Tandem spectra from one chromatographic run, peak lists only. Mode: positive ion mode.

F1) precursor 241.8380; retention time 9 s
> (88.0751 503)
> (93.0758 322)
> (96.9370 385)
> (101.9742 719)
> (120.0476 708)
> (123.0542 298)
> (138.9674 325)
> (138.9804 426)
> (141.9270 348)
> (149.0262 348)
> (157.8775 1000)
> (158.8972 416)
> (160.9681 298)
> (164.1096 453)
> (165.9839 317)
> (168.0265 516)
> (169.1343 348)
> (171.9512 354)
> (175.1713 702)
> (183.9355 379)
> (186.0094 578)
> (189.1601 416)
> (192.8957 323)
> (194.9956 379)
> (197.1331 298)
> (199.9241 373)
> (201.9757 348)
> (202.8635 345)
> (202.8785 383)
> (203.0928 832)
> (211.0693 304)
> (215.0515 491)
> (225.0917 628)
> (225.9942 435)
> (226.0139 335)
> (233.9130 360)

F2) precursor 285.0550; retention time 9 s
> (80.0360 196)
> (82.0010 202)
> (98.8621 185)
> (147.1913 185)
> (153.0547 206)
> (157.8738 440)
> (168.9865 177)
> (172.0663 188)
> (173.8647 245)
> (199.0891 198)
> (201.8649 1000)
> (202.8617 337)
> (210.0422 167)
> (210.9948 162)
> (214.8902 256)
> (225.8696 208)
> (228.1334 181)
> (235.1009 240)
> (250.9003 181)
> (260.9057 213)
> (267.8172 337)
> (268.9829 418)
> (269.1346 188)
> (270.9836 171)

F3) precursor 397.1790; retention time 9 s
> (128.9839 376)
> (140.9790 243)
> (183.9824 318)
> (185.0103 302)
> (198.0346 261)
> (200.9862 493)
> (209.0620 228)
> (228.1383 298)
> (228.9796 265)
> (240.8425 294)
> (243.0717 257)
> (252.0752 228)
> (256.9251 312)
> (264.0486 261)
> (274.8030 279)
> (277.8873 305)
> (280.8120 393)
> (293.9117 221)
> (293.9937 316)
> (297.1483 331)
> (299.7859 401)
> (309.1565 655)
> (311.1284 477)
> (312.1404 246)
> (314.7963 599)
> (315.1166 570)
> (319.1284 298)
> (322.1571 305)
> (334.0233 228)
> (334.1581 1000)
> (341.7641 629)
> (342.1881 243)
> (351.1178 478)
> (353.1196 276)
> (356.9750 245)
> (378.3176 379)

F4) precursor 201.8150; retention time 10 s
> (96.9595 158)
> (97.9673 1000)
> (113.9618 386)
> (115.9742 193)
> (115.9814 106)
> (117.9935 130)
> (118.9348 171)
> (122.9706 144)
> (124.8928 162)
> (125.0180 114)
> (137.9601 117)
> (137.9694 95)
> (139.9809 130)
> (142.9041 432)
> (145.0153 85)
> (145.9255 266)
> (147.1216 83)
> (159.0845 89)
> (159.9729 225)
> (160.9197 146)
> (161.0634 104)
> (161.0825 77)
> (163.1530 116)
> (163.9940 355)
> (164.0804 108)
> (169.0758 158)
> (171.0617 242)
> (172.0769 87)
> (175.0743 114)
> (175.1057 91)
> (184.0363 91)
> (188.0433 122)

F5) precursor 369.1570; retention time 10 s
> (95.0907 154)
> (118.9894 113)
> (123.0827 117)
> (149.0195 139)
> (155.9948 130)
> (162.9865 112)
> (194.0814 175)
> (194.8812 115)
> (223.8979 141)
> (233.8254 113)
> (236.8884 113)
> (239.0828 156)
> (239.9060 203)
> (243.0780 121)
> (245.9016 125)
> (247.0741 113)
> (260.8606 169)
> (266.8942 115)
> (267.0018 725)
> (267.9963 346)
> (270.8270 177)
> (273.0864 121)
> (279.1508 138)
> (279.8597 138)
> (284.1082 164)
> (285.8717 185)
> (285.9213 160)
> (286.9735 280)
> (287.8335 247)
> (293.8780 112)
> (326.1886 119)
> (330.0846 128)
> (332.0415 123)
> (349.8849 152)
> (355.0702 1000)
> (357.0661 145)

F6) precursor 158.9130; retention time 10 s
> (79.0583 81)
> (81.0407 121)
> (91.0511 118)
> (96.9719 139)
> (97.9710 1000)
> (100.9366 100)
> (105.0328 200)
> (106.9868 75)
> (113.9642 104)
> (117.9559 64)
> (118.0390 161)
> (118.9128 146)
> (131.0804 129)
> (132.0827 214)
> (133.0520 261)
> (141.0079 100)
> (142.9048 414)
> (146.0910 171)

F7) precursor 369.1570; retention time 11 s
> (112.0450 144)
> (150.0253 148)
> (176.9675 131)
> (207.8297 154)
> (209.8909 142)
> (215.8432 181)
> (218.0656 113)
> (221.9999 107)
> (236.9085 115)
> (239.9068 129)
> (241.0051 140)
> (241.9209 142)
> (251.9052 109)
> (266.9995 1000)
> (270.2016 146)
> (272.8549 121)
> (281.8467 111)
> (283.1172 203)
> (286.0244 177)
> (286.9807 257)
> (290.1140 109)
> (290.8291 135)
> (294.8640 201)
> (295.0991 140)
> (310.9774 144)
> (311.8548 152)
> (327.0793 437)
> (327.8413 107)
> (327.9715 224)
> (331.1377 290)
> (331.1679 186)
> (332.1442 198)
> (351.1113 107)
> (354.2355 109)
> (355.0627 706)
> (356.0875 236)

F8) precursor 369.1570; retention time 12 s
> (83.0552 237)
> (129.0561 219)
> (138.9905 276)
> (172.8631 222)
> (174.0164 201)
> (195.0877 243)
> (195.9308 162)
> (201.8634 381)
> (207.8253 276)
> (211.0011 165)
> (229.0646 162)
> (239.9113 177)
> (242.8268 181)
> (253.0518 336)
> (253.1839 189)
> (255.9375 171)
> (266.8925 249)
> (266.9984 781)
> (275.9599 288)
> (276.1064 234)
> (285.1087 168)
> (285.8017 222)
> (290.0042 177)
> (308.0282 174)
> (311.0464 186)
> (325.1182 264)
> (326.9979 219)
> (327.0795 260)
> (327.1298 159)
> (327.1499 167)
> (328.1428 282)
> (330.1406 361)
> (331.1729 604)
> (332.1046 183)
> (340.0941 207)
> (355.0640 1000)

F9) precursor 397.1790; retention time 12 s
> (97.0661 286)
> (126.9453 278)
> (133.1013 402)
> (155.0316 292)
> (156.9910 699)
> (167.0152 479)
> (200.9821 1000)
> (213.0763 440)
> (226.9583 426)
> (246.8667 287)
> (261.8062 311)
> (268.0863 387)
> (268.8418 287)
> (282.8457 268)
> (298.1562 383)
> (299.2109 469)
> (307.1678 378)
> (309.9425 598)
> (311.8721 302)
> (312.0783 498)
> (312.1460 268)
> (312.8664 407)
> (335.1266 660)
> (338.1819 431)
> (338.8830 359)
> (351.1347 697)
> (351.3142 302)
> (355.9442 340)
> (356.1102 650)
> (357.1291 552)
> (358.3146 278)
> (359.0108 278)
> (378.3189 817)
> (378.3453 423)
> (378.9727 316)
> (385.7884 268)

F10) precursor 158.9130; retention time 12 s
> (56.9412 207)
> (77.0366 325)
> (81.0300 408)
> (83.9331 229)
> (84.9595 293)
> (94.9572 253)
> (97.9678 1000)
> (100.9520 132)
> (105.0689 339)
> (106.9960 240)
> (117.0711 85)
> (128.0692 391)
> (131.0546 218)
> (133.0606 207)
> (133.1044 253)
> (134.0965 379)
> (135.0423 212)
> (135.0636 695)
> (144.0619 299)
> (144.0965 79)
> (146.0721 178)

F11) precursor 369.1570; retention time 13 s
> (120.0815 106)
> (134.0092 105)
> (160.9808 114)
> (217.8323 148)
> (217.8609 111)
> (218.8645 227)
> (229.9572 172)
> (249.0079 165)
> (254.8352 125)
> (266.9985 1000)
> (270.8230 155)
> (273.7867 123)
> (281.1162 105)
> (282.0231 109)
> (285.1001 121)
> (287.8443 107)
> (289.8916 126)
> (298.1093 149)
> (304.2350 162)
> (307.8596 142)
> (323.1824 141)
> (328.1182 130)
> (328.2255 386)
> (329.8734 107)
> (330.9014 220)
> (330.9216 130)
> (331.0404 221)
> (331.1037 123)
> (331.1732 257)
> (331.2085 170)
> (332.1447 138)
> (336.0196 234)
> (355.0646 598)
> (355.0809 503)
> (356.0786 227)
> (357.0682 147)

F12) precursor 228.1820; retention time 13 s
> (68.9841 283)
> (96.9622 391)
> (97.9692 1000)
> (99.0560 292)
> (100.9340 812)
> (101.9649 471)
> (117.9372 617)
> (132.9717 246)
> (141.9573 504)
> (141.9892 533)
> (143.0032 350)
> (145.9307 823)
> (167.0629 321)
> (173.9522 238)
> (175.1149 567)
> (176.0154 383)
> (184.9315 525)
> (185.1347 575)
> (185.9409 232)
> (186.9552 278)
> (189.0311 225)
> (189.9387 413)
> (190.0016 278)
> (190.0128 288)
> (192.9736 293)
> (193.0332 300)
> (201.0401 397)
> (204.0867 258)
> (205.9135 242)
> (212.9904 246)

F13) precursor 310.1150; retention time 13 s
> (97.9640 371)
> (109.9888 332)
> (157.9076 279)
> (160.9105 289)
> (164.8724 282)
> (165.8804 646)
> (176.9979 296)
> (181.0294 514)
> (181.8717 364)
> (185.8965 354)
> (206.0034 503)
> (206.9229 329)
> (207.8945 636)
> (208.8947 267)
> (213.0123 250)
> (219.0894 303)
> (221.8615 436)
> (227.0378 454)
> (227.8778 271)
> (228.8708 251)
> (229.8541 300)
> (230.8963 412)
> (250.9492 286)
> (252.0179 400)
> (252.9390 292)
> (254.8693 926)
> (265.0513 361)
> (265.1696 279)
> (269.0056 410)
> (269.0787 1000)
> (272.0583 250)
> (272.0930 310)
> (273.0062 468)
> (273.0834 268)
> (274.0541 250)
> (290.1346 261)

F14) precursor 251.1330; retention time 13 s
> (70.9544 296)
> (109.1011 441)
> (117.0714 296)
> (145.1019 319)
> (150.9083 282)
> (157.0980 351)
> (160.9961 366)
> (164.0119 286)
> (165.0423 296)
> (167.0109 301)
> (167.9168 286)
> (168.9886 273)
> (169.9068 592)
> (170.9742 263)
> (182.1083 343)
> (183.9356 780)
> (184.8617 291)
> (192.9820 1000)
> (193.9029 418)
> (194.9565 311)
> (194.9668 614)
> (195.0709 446)
> (195.9129 305)
> (205.0102 319)
> (208.9140 295)
> (210.9891 507)
> (212.9719 470)
> (213.0188 522)
> (225.8666 517)
> (227.8724 305)
> (232.0842 339)
> (232.1499 319)
> (236.1513 390)
> (238.1539 526)
> (242.8344 305)
> (251.1364 366)

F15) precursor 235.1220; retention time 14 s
> (100.9940 388)
> (107.9688 128)
> (113.9445 138)
> (134.8848 96)
> (137.9618 88)
> (138.0664 127)
> (139.0697 117)
> (145.0154 975)
> (146.0592 98)
> (150.9622 105)
> (151.9239 177)
> (151.9792 99)
> (152.9023 142)
> (155.9793 140)
> (157.0695 180)
> (159.0250 144)
> (175.0450 172)
> (175.1452 92)
> (175.9196 119)
> (175.9319 119)
> (176.1264 176)
> (189.0408 423)
> (189.0516 115)
> (190.0722 133)
> (192.9785 186)
> (193.8938 113)
> (193.9290 173)
> (194.9546 161)
> (194.9891 140)
> (195.0171 98)
> (195.0773 139)
> (195.0913 1000)
> (195.9232 601)
> (204.0005 102)
> (216.1016 155)
> (217.0980 91)

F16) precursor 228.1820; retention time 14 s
> (95.0834 222)
> (101.9649 190)
> (130.9995 191)
> (135.1111 194)
> (141.9662 244)
> (142.0183 230)
> (144.0115 213)
> (145.0425 210)
> (145.9287 215)
> (145.9511 341)
> (147.1120 382)
> (155.9902 219)
> (157.9909 191)
> (158.0097 285)
> (165.0206 296)
> (166.0968 288)
> (167.9966 188)
> (168.0305 1000)
> (169.0185 443)
> (172.9361 199)
> (177.0236 349)
> (177.0383 269)
> (184.0028 186)
> (186.0069 269)
> (186.0383 205)
> (186.9601 280)
> (187.0826 430)
> (187.0926 301)
> (188.0038 199)
> (191.0148 236)
> (194.9595 252)
> (201.0518 429)
> (210.1034 244)
> (210.9836 191)
> (212.1162 269)
> (219.0542 224)

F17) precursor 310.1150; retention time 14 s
> (84.9595 140)
> (112.8988 28)
> (154.8893 19)
> (154.8984 20)
> (155.8938 18)
> (156.8893 629)
> (157.8922 35)
> (174.8990 125)
> (181.9113 14)
> (182.8998 59)
> (184.8987 15)
> (184.9074 19)
> (185.8883 13)
> (185.9044 36)
> (186.9001 545)
> (187.8987 38)
> (201.9000 11)
> (202.8950 195)
> (203.8983 20)
> (214.9201 10)
> (223.1025 24)
> (225.0810 19)
> (226.8995 15)
> (228.8949 83)
> (229.8737 17)
> (229.8911 60)
> (230.8900 1000)
> (231.8928 64)
> (248.8966 28)
> (249.1716 14)
> (268.9715 14)
> (269.0898 11)

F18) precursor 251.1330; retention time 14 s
> (67.0559 51)
> (84.9619 98)
> (93.0680 70)
> (128.9397 51)
> (128.9513 54)
> (140.9147 206)
> (155.0074 77)
> (155.0867 90)
> (163.9028 73)
> (164.9930 157)
> (165.0251 143)
> (166.0184 72)
> (167.0374 133)
> (169.0201 82)
> (170.9278 110)
> (171.1550 65)
> (172.9353 147)
> (181.9119 65)
> (184.9415 54)
> (186.9237 122)
> (190.9183 104)
> (190.9469 95)
> (192.9816 120)
> (193.9101 52)
> (195.0576 153)
> (195.1176 54)
> (209.0203 59)
> (209.0745 76)
> (209.1376 103)
> (209.9341 90)
> (210.8968 73)
> (214.0416 51)
> (214.9173 1000)
> (232.9318 72)
> (233.0687 102)
> (233.0850 106)

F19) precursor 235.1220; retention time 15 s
> (98.9767 93)
> (100.9934 181)
> (134.9400 331)
> (136.9330 316)
> (145.0163 509)
> (148.1004 82)
> (150.9704 82)
> (154.9066 362)
> (157.0169 135)
> (160.0856 93)
> (160.9914 82)
> (162.0263 144)
> (163.0259 120)
> (164.9855 94)
> (166.0280 210)
> (174.1016 84)
> (175.1089 117)
> (178.8983 270)
> (178.9130 92)
> (179.1109 85)
> (179.9034 748)
> (189.0343 247)
> (189.0454 1000)
> (195.0824 159)
> (195.0942 484)
> (195.9291 908)
> (196.0228 260)
> (197.9169 148)
> (197.9333 154)
> (198.0003 105)
> (200.9323 104)
> (202.0649 249)
> (207.0803 87)
> (210.9976 198)
> (221.0396 109)
> (225.0562 91)

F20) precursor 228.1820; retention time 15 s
> (90.9773 1000)
> (100.9329 282)
> (101.9637 157)
> (105.9356 157)
> (120.0953 210)
> (128.8834 72)
> (141.9528 282)
> (145.9214 147)
> (145.9847 300)
> (148.1228 76)
> (151.9970 58)
> (157.1198 304)
> (160.0046 219)
> (161.1064 255)
> (163.0397 130)
> (173.1154 192)
> (184.0502 107)
> (184.8939 81)
> (185.0124 166)
> (189.1007 210)
> (189.1390 170)
> (194.9609 120)
> (195.0695 116)
> (209.0022 143)
> (210.9893 139)
> (211.0221 63)
> (211.0771 67)
> (211.1409 385)
> (214.0844 166)
> (216.0798 344)

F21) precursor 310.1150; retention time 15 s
> (67.8848 134)
> (84.9601 304)
> (90.9751 416)
> (115.0526 108)
> (130.0292 112)
> (144.0033 134)
> (156.8907 148)
> (171.0437 130)
> (174.0043 119)
> (174.9021 221)
> (175.0235 213)
> (175.0370 145)
> (182.8946 1000)
> (184.0385 181)
> (186.8994 726)
> (188.0162 159)
> (189.0907 112)
> (202.8900 824)
> (204.0994 380)
> (205.0370 195)
> (209.0686 112)
> (225.0797 271)
> (230.8895 783)
> (230.9015 331)
> (244.0467 192)
> (245.1067 156)
> (248.9042 192)
> (252.0087 137)
> (265.1554 210)
> (267.1761 137)
> (270.0442 257)
> (271.1046 108)
> (292.1687 108)
> (293.1445 108)
> (296.1209 231)
> (307.1984 369)

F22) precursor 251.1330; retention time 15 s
> (101.0574 285)
> (141.0118 534)
> (165.0859 1000)
> (173.1355 551)
> (182.0258 391)
> (183.0228 666)
> (192.9761 985)
> (193.0627 203)
> (193.9769 362)
> (197.1374 347)
> (206.0801 507)
> (210.9773 725)
> (211.1120 185)
> (232.0711 551)
> (236.1255 391)
> (237.0767 449)
> (237.1530 275)

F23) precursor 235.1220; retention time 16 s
> (99.0686 198)
> (115.0577 91)
> (138.0661 232)
> (141.0642 437)
> (149.0117 582)
> (151.0061 68)
> (159.1214 209)
> (162.0419 91)
> (167.1133 122)
> (174.1272 106)
> (177.0644 186)
> (179.0641 122)
> (179.1034 103)
> (192.0911 928)
> (193.0496 430)
> (195.0902 1000)
> (195.9235 93)
> (195.9351 216)
> (196.9381 87)
> (209.1137 68)
> (221.0300 99)

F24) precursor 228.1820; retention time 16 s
> (90.9749 1000)
> (91.9792 208)
> (141.9596 129)
> (145.9356 89)
> (146.0803 109)
> (158.9627 169)
> (160.0807 205)
> (163.0432 152)
> (169.0645 99)
> (169.1039 92)
> (184.8934 155)
> (186.0208 85)
> (186.9562 52)
> (191.9625 66)
> (198.0861 135)

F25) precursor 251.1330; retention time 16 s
> (77.0526 217)
> (113.0141 196)
> (123.9885 72)
> (127.0236 81)
> (128.9956 134)
> (151.1132 113)
> (151.9085 150)
> (159.1171 283)
> (163.0351 108)
> (170.0106 232)
> (170.0402 186)
> (182.9062 139)
> (183.1197 345)
> (205.0111 201)
> (207.9761 273)
> (210.0437 309)
> (213.0239 278)
> (214.0094 165)
> (214.9129 268)
> (218.1142 361)
> (221.0611 113)
> (232.0575 242)
> (233.0476 232)
> (233.1142 180)
> (235.9563 144)
> (251.1295 1000)

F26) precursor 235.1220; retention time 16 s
> (57.9919 245)
> (109.9449 201)
> (113.9404 1000)
> (133.9118 345)
> (136.9328 403)
> (146.9677 209)
> (147.0885 309)
> (147.1102 475)
> (149.9259 209)
> (150.0136 324)
> (151.9217 410)
> (152.8998 424)
> (154.9448 539)
> (162.0405 295)
> (166.9587 209)
> (171.9496 504)
> (175.9167 873)
> (176.9952 216)
> (177.0320 381)
> (185.9644 417)
> (193.9310 274)
> (194.0487 439)
> (194.9344 223)
> (194.9540 727)
> (195.0077 515)
> (195.0260 542)
> (195.0779 217)
> (195.0945 928)
> (195.9370 712)
> (196.0224 410)
> (196.9458 352)
> (197.9627 273)
> (198.9251 266)
> (215.9742 273)
> (218.0401 230)
> (220.0766 345)

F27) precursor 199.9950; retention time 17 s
> (69.0497 190)
> (70.9974 279)
> (88.0869 274)
> (95.9698 169)
> (96.9610 739)
> (97.9695 405)
> (101.0110 1000)
> (112.9937 236)
> (114.9517 778)
> (115.0264 266)
> (117.0743 249)
> (119.0309 447)
> (138.0634 228)
> (139.0177 553)
> (140.9541 877)
> (141.0372 342)
> (141.9445 219)
> (143.0242 186)
> (145.0048 207)
> (146.0228 173)
> (147.0311 219)
> (158.9620 279)
> (159.0777 316)
> (159.9653 219)
> (160.0570 295)
> (161.0286 641)
> (161.0950 418)
> (162.0405 494)
> (172.1030 249)
> (183.9914 325)
> (184.0538 565)
> (193.0574 165)
> (199.9920 359)

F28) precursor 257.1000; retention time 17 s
> (104.1069 44)
> (124.0358 12)
> (128.9889 12)
> (129.1082 24)
> (130.9442 13)
> (137.9634 14)
> (140.0698 196)
> (140.9492 18)
> (141.0667 15)
> (146.9818 11)
> (147.1181 24)
> (150.9718 10)
> (153.9608 12)
> (155.0683 282)
> (156.0650 14)
> (156.0753 13)
> (157.0794 15)
> (162.0402 16)
> (167.0346 16)
> (171.0635 1000)
> (172.0664 74)
> (173.0627 21)
> (182.0912 17)
> (194.0905 11)
> (195.0754 114)
> (196.0782 23)
> (197.0668 11)
> (198.1034 13)
> (205.9884 23)
> (215.0546 21)
> (216.9990 16)
> (217.0569 11)
> (217.9436 11)
> (219.0337 10)
> (242.9874 12)

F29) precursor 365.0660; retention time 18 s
> (74.0221 17)
> (124.0738 15)
> (136.0685 14)
> (147.0837 13)
> (152.0475 39)
> (172.0518 15)
> (188.0422 25)
> (189.9742 34)
> (191.9847 20)
> (201.0253 18)
> (203.0509 58)
> (204.0874 79)
> (211.0967 31)
> (222.1032 17)
> (222.9971 23)
> (232.0808 14)
> (234.0946 24)
> (236.0818 19)
> (236.1154 1000)
> (236.1529 15)
> (248.9990 21)
> (249.0347 27)
> (250.0030 79)
> (252.1106 54)
> (262.0049 32)
> (266.1520 17)
> (268.0804 14)
> (276.0155 18)
> (277.0381 20)
> (303.0006 29)
> (320.0279 15)
> (322.0099 38)
> (322.0233 41)
> (322.0408 31)
> (323.0236 14)
> (331.1777 16)

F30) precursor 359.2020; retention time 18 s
> (130.0863 232)
> (137.0637 143)
> (139.0289 134)
> (166.0552 178)
> (181.9917 201)
> (185.0975 146)
> (189.9813 120)
> (225.1147 149)
> (225.9701 1000)
> (226.0733 300)
> (242.0985 118)
> (245.1190 112)
> (246.0016 209)
> (249.0946 120)
> (250.0110 115)
> (255.1179 133)
> (259.0750 125)
> (263.1086 291)
> (274.1381 136)
> (284.0608 199)
> (294.1407 199)
> (295.0927 118)
> (298.0439 251)
> (298.0779 220)
> (299.1108 249)
> (315.1053 128)
> (316.1431 123)
> (319.1067 245)
> (320.0998 126)
> (321.0054 113)
> (322.0245 283)
> (326.9656 138)
> (328.1552 262)
> (343.0233 112)
> (344.0295 131)

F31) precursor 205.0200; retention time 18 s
> (104.0958 277)
> (108.0493 423)
> (122.0607 200)
> (123.0536 165)
> (134.0622 177)
> (135.0346 149)
> (136.0586 1000)
> (145.0483 368)
> (146.0577 184)
> (147.0408 186)
> (149.0423 333)
> (150.0842 136)
> (160.0610 279)
> (161.0611 181)
> (162.0572 405)
> (162.0866 240)
> (162.1041 209)
> (163.0609 221)
> (174.0674 213)
> (174.0800 427)
> (174.1016 147)
> (176.0886 208)
> (176.1028 406)
> (178.0750 223)
> (186.0547 430)
> (186.0756 419)
> (186.0839 395)
> (187.0556 223)
> (188.0757 361)
> (189.0757 199)
> (189.0913 157)
> (189.1041 207)
> (190.0497 194)
> (190.0604 177)
> (190.0870 397)
> (191.0816 719)

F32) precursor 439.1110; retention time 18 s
> (74.0259 59)
> (102.0864 91)
> (102.0939 219)
> (136.0578 140)
> (140.1431 212)
> (174.0426 64)
> (178.0729 110)
> (216.0913 66)
> (222.0963 142)
> (232.9771 60)
> (234.0181 78)
> (249.1587 77)
> (254.9776 74)
> (266.1216 120)
> (268.1029 66)
> (277.0845 148)
> (304.9196 103)
> (306.0568 79)
> (306.0732 136)
> (306.0869 63)
> (306.1185 346)
> (306.1595 59)
> (308.0960 249)
> (308.1353 1000)
> (309.1125 80)
> (309.1415 83)
> (310.1011 175)
> (310.1192 58)
> (322.0081 81)
> (341.2394 150)
> (366.1264 60)
> (375.0236 85)
> (393.9644 66)
> (405.0394 63)
> (420.1677 74)
> (423.0593 66)

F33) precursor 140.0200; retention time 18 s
> (100.9608 220)
> (112.0770 520)
> (121.0228 637)
> (122.0223 1000)
> (122.0451 547)
> (123.0580 325)

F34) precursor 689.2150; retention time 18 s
> (152.0577 97)
> (174.0427 39)
> (226.9901 44)
> (271.0477 37)
> (285.8867 63)
> (287.0548 41)
> (288.2106 55)
> (306.0752 115)
> (312.1284 64)
> (313.9866 178)
> (326.1271 44)
> (330.9686 42)
> (345.0402 45)
> (346.9557 46)
> (360.0131 38)
> (365.1667 34)
> (386.0251 134)
> (405.0592 47)
> (408.0742 151)
> (408.0964 86)
> (409.0757 36)
> (413.8947 65)
> (421.0337 65)
> (424.0786 56)
> (497.9514 62)
> (500.0586 42)
> (510.1011 60)
> (545.8973 49)
> (557.0961 52)
> (575.1143 36)
> (596.8760 45)
> (627.9901 41)
> (638.9636 34)
> (644.0511 34)
> (673.1263 110)
> (689.2082 1000)

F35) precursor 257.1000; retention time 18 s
> (71.0526 89)
> (102.0914 109)
> (108.0394 110)
> (135.0843 133)
> (144.1042 247)
> (158.0981 107)
> (163.0590 130)
> (172.9811 95)
> (173.0182 95)
> (183.1153 136)
> (192.0658 109)
> (195.0750 114)
> (200.1414 96)
> (201.0773 85)
> (208.9864 118)
> (211.1676 86)
> (214.9740 104)
> (215.0593 188)
> (215.1170 120)
> (219.9914 93)
> (225.0789 90)
> (233.9841 94)
> (234.9926 82)
> (238.0693 214)
> (238.1031 88)
> (240.1003 84)
> (241.1040 140)
> (242.0835 1000)
> (242.1169 130)
> (243.0832 189)
> (257.1027 158)

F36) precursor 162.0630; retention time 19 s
> (116.0501 54)
> (118.0390 22)
> (119.0362 75)
> (121.0506 25)
> (134.0611 90)
> (135.0672 287)
> (136.0689 28)
> (136.0796 28)
> (144.0442 352)
> (145.0496 70)
> (162.0635 1000)

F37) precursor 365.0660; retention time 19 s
> (136.0607 57)
> (163.0222 22)
> (172.9549 23)
> (174.9698 21)
> (178.0750 22)
> (186.0092 22)
> (188.9807 30)
> (190.9887 28)
> (195.0972 25)
> (204.0881 105)
> (207.9918 30)
> (220.1160 56)
> (222.1037 56)
> (232.1181 21)
> (232.9762 28)
> (234.0705 53)
> (234.1366 36)
> (235.0805 23)
> (235.9874 28)
> (236.0741 20)
> (236.1140 1000)
> (237.1103 25)
> (248.9820 25)
> (249.9998 58)
> (250.1078 36)
> (252.0814 28)
> (252.9430 24)
> (301.1148 30)
> (321.0312 34)
> (322.0251 154)
> (322.1250 32)
> (323.0372 30)
> (323.0667 36)
> (325.0347 29)
> (334.0132 20)
> (334.0967 24)

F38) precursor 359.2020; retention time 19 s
> (114.0555 118)
> (150.0574 115)
> (152.9078 114)
> (166.0509 270)
> (189.9405 101)
> (215.0440 150)
> (220.0811 268)
> (223.9440 94)
> (225.9659 288)
> (233.0272 121)
> (238.9460 97)
> (242.0804 1000)
> (243.0888 188)
> (248.1074 93)
> (249.9987 182)
> (253.0725 133)
> (259.1064 749)
> (260.0841 110)
> (260.1108 739)
> (261.1164 98)
> (263.0033 95)
> (266.0646 96)
> (272.0143 115)
> (277.9741 125)
> (284.1171 116)
> (295.0889 351)
> (298.1163 151)
> (315.9232 248)
> (316.1544 274)
> (318.9666 115)
> (320.0907 92)
> (339.0220 104)
> (342.1561 93)
> (343.0155 238)

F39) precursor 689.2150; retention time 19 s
> (157.0103 183)
> (186.9699 142)
> (195.9769 245)
> (287.9222 333)
> (306.0840 283)
> (310.9113 139)
> (320.1056 142)
> (331.9724 275)
> (337.8485 180)
> (341.0041 185)
> (347.9161 150)
> (355.4195 150)
> (369.0756 147)
> (372.8620 253)
> (374.9549 139)
> (379.9770 221)
> (388.9767 196)
> (391.9088 136)
> (394.0702 139)
> (426.9100 155)
> (447.0350 150)
> (447.8781 153)
> (453.0018 221)
> (464.0971 150)
> (476.9934 166)
> (483.0163 150)
> (487.1395 294)
> (524.1146 224)
> (527.1379 597)
> (569.9274 139)
> (593.0418 150)
> (594.0056 202)
> (607.0096 256)
> (623.7912 155)
> (646.0817 169)
> (689.2083 1000)

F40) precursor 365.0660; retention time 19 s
> (86.0968 131)
> (99.0855 72)
> (114.9507 123)
> (158.9713 106)
> (181.1001 79)
> (188.0665 71)
> (196.0754 75)
> (200.9822 105)
> (204.0438 82)
> (204.0902 134)
> (219.9725 162)
> (222.9870 73)
> (232.9796 121)
> (234.0726 201)
> (236.1133 1000)
> (237.1112 354)
> (238.8802 69)
> (238.9697 94)
> (244.1028 72)
> (247.9872 72)
> (262.0021 88)
> (271.9879 77)
> (279.1036 67)
> (283.1306 71)
> (289.0162 68)
> (299.1271 85)
> (308.1041 75)
> (320.1252 159)
> (321.0060 87)
> (322.0213 182)
> (325.0100 89)
> (325.8995 89)
> (326.0264 66)
> (327.9760 99)
> (333.0119 164)
> (348.1267 189)

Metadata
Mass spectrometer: Xevo TQ MS
Run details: run type: pooled QC
Dataset: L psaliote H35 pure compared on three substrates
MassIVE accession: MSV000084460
